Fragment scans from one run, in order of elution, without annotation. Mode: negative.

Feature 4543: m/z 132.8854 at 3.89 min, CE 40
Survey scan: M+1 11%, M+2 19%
92.0242:381 99.9246:56 104.9851:72 107.0349:56 115.9202:114 132.8848:999

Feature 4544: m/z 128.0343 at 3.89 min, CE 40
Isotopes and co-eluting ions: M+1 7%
65.5339:105 65.5463:99 128.0346:999

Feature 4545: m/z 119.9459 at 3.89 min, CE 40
58.2335:77 61.9872:999 68.6698:86 76.9638:81 92.9587:613 112.6291:81

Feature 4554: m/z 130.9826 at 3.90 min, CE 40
59.0120:341 102.9874:999 115.9204:417 120.0945:292

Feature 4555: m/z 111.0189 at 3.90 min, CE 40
110.9248:999 111.0195:887

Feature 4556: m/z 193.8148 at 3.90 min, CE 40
158.8458:101 160.8413:999 193.8153:44

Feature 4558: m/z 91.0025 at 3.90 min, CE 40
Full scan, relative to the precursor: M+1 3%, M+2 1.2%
53.8693:971 70.0575:999

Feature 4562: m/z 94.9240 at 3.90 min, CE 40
78.9579:999 79.9568:109 94.9238:355

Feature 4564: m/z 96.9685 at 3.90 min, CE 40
78.9580:999 79.9560:102

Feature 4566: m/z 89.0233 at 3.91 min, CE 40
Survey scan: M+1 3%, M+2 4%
71.0127:28 80.0651:9 87.0074:18 89.0233:999

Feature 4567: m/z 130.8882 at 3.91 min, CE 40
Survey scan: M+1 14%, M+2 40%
102.9872:86 130.8882:999

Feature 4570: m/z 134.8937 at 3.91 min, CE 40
65.0138:24 92.0242:328 99.9243:68 127.1148:26 134.8938:999

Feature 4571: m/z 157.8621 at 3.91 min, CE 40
61.9873:227 70.9978:122 86.9927:198 102.9877:326 114.9876:196 125.8719:77 130.9826:999 131.9837:74 157.8622:102

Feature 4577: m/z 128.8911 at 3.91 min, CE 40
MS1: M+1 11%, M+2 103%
61.9871:32 102.9875:52 128.8912:999

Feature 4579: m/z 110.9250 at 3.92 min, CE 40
110.9252:999 111.0188:867 111.0330:153

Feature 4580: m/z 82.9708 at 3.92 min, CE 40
67.7744:999 75.5303:993

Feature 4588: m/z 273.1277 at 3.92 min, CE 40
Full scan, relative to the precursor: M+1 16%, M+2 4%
86.9922:80 102.9872:89 114.9872:248 130.9823:621 131.9840:71 157.9074:117 158.9776:999 159.9041:68 159.9785:157 273.1279:219

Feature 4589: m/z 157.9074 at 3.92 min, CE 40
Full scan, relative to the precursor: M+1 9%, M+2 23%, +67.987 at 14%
61.9872:232 70.9978:118 86.9928:196 97.0649:41 102.9877:323 114.9876:191 125.8719:65 130.9827:999 131.9836:71 157.9073:178

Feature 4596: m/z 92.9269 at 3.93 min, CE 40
92.9270:999

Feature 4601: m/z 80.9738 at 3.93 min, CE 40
55.1885:999

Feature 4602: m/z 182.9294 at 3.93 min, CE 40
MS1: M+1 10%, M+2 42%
61.9872:999 146.9702:45 182.9290:472

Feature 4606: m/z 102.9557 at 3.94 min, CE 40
62.9367:633 73.2488:662 74.9923:999 84.6559:596 92.9580:994

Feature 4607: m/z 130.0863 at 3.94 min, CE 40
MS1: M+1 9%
63.9425:63 102.9876:384 130.0865:999

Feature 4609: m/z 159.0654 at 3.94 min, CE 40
61.9873:58 70.9977:119 86.9927:195 97.0649:107 102.9877:319 114.9876:178 130.9827:999 131.9838:155 132.9799:81 159.0657:60

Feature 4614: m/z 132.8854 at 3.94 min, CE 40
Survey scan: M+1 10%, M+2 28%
92.0241:339 99.9252:63 115.9191:85 132.8847:999

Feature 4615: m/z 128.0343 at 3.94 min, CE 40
60.3883:133 73.1968:127 95.1190:105 106.6672:133 128.0343:999

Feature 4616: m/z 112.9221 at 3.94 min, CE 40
62.9055:140 67.0439:151 102.9881:315 107.0853:135 112.9219:999

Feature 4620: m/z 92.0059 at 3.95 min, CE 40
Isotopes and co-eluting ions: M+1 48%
56.8116:927 59.3156:999 70.0353:806

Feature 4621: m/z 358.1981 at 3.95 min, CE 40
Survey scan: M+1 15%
59.9382:165 75.0501:163 96.9207:157 130.0868:450 166.0869:295 217.1278:219 303.0868:275 358.1979:999

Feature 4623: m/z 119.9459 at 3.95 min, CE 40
61.9874:999 92.9594:552 109.4759:93

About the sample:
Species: Homo sapiens
Instrument: Thermo Orbitrap Exploris 120
This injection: method: negative ion mode, C18; material: whole blood; chromatography: Reversed phase; ACQUITY UPLC BEH C18 (100 x 2.1mm,1.7um)
Project: Metabolomics characterization of blood samples from patients with maple syrup urine disease (MSUD) in comparison to healthy controls
